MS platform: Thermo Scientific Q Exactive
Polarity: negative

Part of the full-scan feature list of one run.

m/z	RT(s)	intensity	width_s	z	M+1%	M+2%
83.050	319	3.8e4	27	-	-	-
148.906	320	1.2e5	2	-	-	-
137.905	321	3.4e4	21	-	-	-
224.023	322	4.0e4	36	-	-	-
234.976	322	2.4e5	51	-	-	-
224.803	322	1.1e5	30	-	-	-
246.981	324	1.7e5	16	-	-	-
96.970	324	1.2e5	26	-	-	-
283.028	324	6.9e4	23	-	-	-
345.015	324	5.0e4	24	-	-	-
338.998	324	3.3e4	13	-	-	-
251.071	325	2.9e5	26	-	-	-
273.053	325	4.8e4	20	-	-	-
128.045	325	4.6e4	20	-	-	-
215.837	325	3.8e4	19	-	-	-
256.995	326	4.0e4	16	-	-	-
125.946	326	3.5e4	7	-	-	-
141.071	327	3.8e5	4	-	-	-
182.921	327	1.8e5	10	-	-	-
299.006	327	1.3e5	25	-	-	-
204.970	327	1.0e5	14	-	-	-
181.009	327	8.2e4	13	-	-	-
286.974	327	7.7e4	13	-	-	-
328.984	327	6.8e4	19	-	-	-
263.012	327	6.8e4	25	-	-	-
198.954	327	4.4e4	10	-	-	-
387.026	327	4.3e4	31	-	-	-
381.009	327	3.6e4	23	-	-	-
202.026	328	1.3e5	30	1	19	-
148.906	328	1.2e5	5	-	-	-
232.975	328	3.6e4	29	-	-	-
174.992	328	2.3e5	25	-	-	-
143.915	329	2.2e5	11	-	-	-
99.926	329	2.4e5	12	-	-	-
143.991	329	2.0e5	15	-	-	-
314.946	329	1.2e5	27	-	-	-
226.801	329	5.1e4	29	-	-	-
165.019	329	3.3e4	8	-	-	-
178.815	329	3.3e4	19	-	-	-
140.963	330	3.5e5	2	-	-	-
135.030	330	2.5e5	7	-	-	-
182.921	330	1.5e5	2	-	-	-
161.082	330	1.3e5	27	-	-	-
262.956	330	7.5e4	5	-	-	-
191.092	330	6.4e4	27	-	-	-
220.944	330	4.8e4	2	-	-	-
114.936	331	2.6e5	4	-	-	-
148.906	331	1.3e5	2	-	-	-
133.051	331	1.1e5	27	-	-	-
144.067	331	1.1e5	26	-	-	-
165.040	331	9.2e4	12	-	-	-
236.971	331	8.1e4	38	-	-	-
127.997	331	7.7e4	27	-	-	-
96.960	331	4.8e4	10	-	-	-
142.996	331	4.5e4	10	-	-	-
74.024	331	7.0e4	18	-	-	-
112.923	331	4.6e4	2	-	-	-
99.047	331	3.7e4	21	-	-	-
390.294	331	3.3e4	17	-	-	-
113.061	332	3.4e5	3	-	-	-
264.094	332	2.9e5	2	-	-	-
317.160	332	1.6e5	3	-	-	-
105.955	332	1.4e5	3	-	-	-
379.197	332	1.4e5	4	-	-	-
168.066	332	1.3e5	2	-	-	-
241.108	332	1.2e5	3	-	-	-
88.040	332	9.2e4	6	-	-	-
215.051	332	8.8e4	3	-	-	-
179.918	332	7.7e4	2	-	-	-
299.150	332	7.3e4	3	-	-	-
357.192	332	7.2e4	2	-	-	-
95.050	332	7.1e4	4	-	-	-
122.061	332	6.8e4	4	-	-	-
373.186	332	6.7e4	2	-	-	-
151.051	332	4.9e4	5	-	-	-
195.102	332	4.9e4	2	-	-	-
221.155	332	4.5e4	4	-	-	-
153.056	332	4.2e4	15	-	-	-
124.040	332	3.7e4	18	-	-	-
181.917	332	3.5e4	2	-	-	-
155.046	332	3.3e4	11	-	-	-
141.071	332	3.6e5	4	-	-	-
459.327	332	3.2e5	3	1	35	-
103.957	332	3.1e5	3	-	-	-
180.957	332	1.7e5	3	-	-	-
385.040	332	1.4e5	3	-	-	-
305.160	332	1.4e5	2	-	-	-
235.974	332	1.2e5	41	-	-	-
137.061	332	9.0e4	2	-	-	-
354.028	332	8.5e4	3	-	-	-
331.176	332	7.7e4	3	-	-	-
361.187	332	6.8e4	2	-	-	-
153.092	332	6.6e4	2	-	-	-
387.038	332	6.5e4	2	-	-	-
109.030	332	4.3e4	3	-	-	-
152.047	332	4.2e4	3	-	-	-
345.191	332	4.0e4	2	-	-	-
162.020	332	3.3e4	24	-	-	-
418.974	333	1.9e5	3	-	-	-
352.030	333	1.8e5	2	-	-	-
